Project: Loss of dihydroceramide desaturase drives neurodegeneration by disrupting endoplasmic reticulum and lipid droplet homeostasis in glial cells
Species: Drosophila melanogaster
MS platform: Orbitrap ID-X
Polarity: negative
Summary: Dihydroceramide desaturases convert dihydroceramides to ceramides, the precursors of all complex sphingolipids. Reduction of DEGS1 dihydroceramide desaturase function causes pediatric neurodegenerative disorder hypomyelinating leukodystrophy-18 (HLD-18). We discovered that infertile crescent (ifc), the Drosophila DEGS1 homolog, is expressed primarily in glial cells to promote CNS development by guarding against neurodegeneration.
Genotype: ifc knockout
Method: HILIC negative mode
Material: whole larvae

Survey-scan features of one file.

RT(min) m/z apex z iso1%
6.26 115.059 1.6e4 - -
6.26 379.083 1.5e4 - -
6.26 125.900 1.5e4 - -
6.26 317.028 1.4e4 - -
6.27 868.205 2.0e4 - -
6.27 495.044 1.5e4 - -
6.27 144.020 1.3e4 - -
6.27 154.027 1.3e4 - -
6.28 171.012 3.7e4 - -
6.29 103.040 1.7e5 1 6
6.29 489.147 1.1e5 - -
6.29 227.115 7.8e4 - -
6.29 323.028 7.5e4 - -
6.29 104.035 6.6e4 - -
6.29 302.057 5.9e4 - -
6.29 696.191 5.7e4 1 21
6.29 662.104 4.0e4 - -
6.29 173.489 3.1e4 - -
6.29 670.247 2.7e4 1 40
6.29 526.088 2.6e4 - -
6.29 487.131 2.4e4 - -
6.29 217.083 1.4e4 - -
6.30 354.072 8.6e4 1 13
6.30 328.128 5.6e4 1 14
6.30 672.214 3.4e4 1 32
6.30 502.111 3.0e4 - -
6.30 868.206 1.5e4 - -
6.31 130.023 1.0e5 1 15
6.31 85.030 9.9e4 1 7
6.31 683.228 3.0e4 1 26
6.31 173.488 2.7e4 - -
6.31 490.151 1.7e4 - -
6.31 130.041 1.7e4 - -
6.32 141.021 5.7e4 - -
6.32 672.215 3.6e4 - -
6.32 384.115 3.0e4 - -
6.32 524.177 2.4e4 1 33
6.33 147.034 8.1e4 - -
6.33 149.036 1.5e4 - -
6.33 169.012 1.5e4 - -
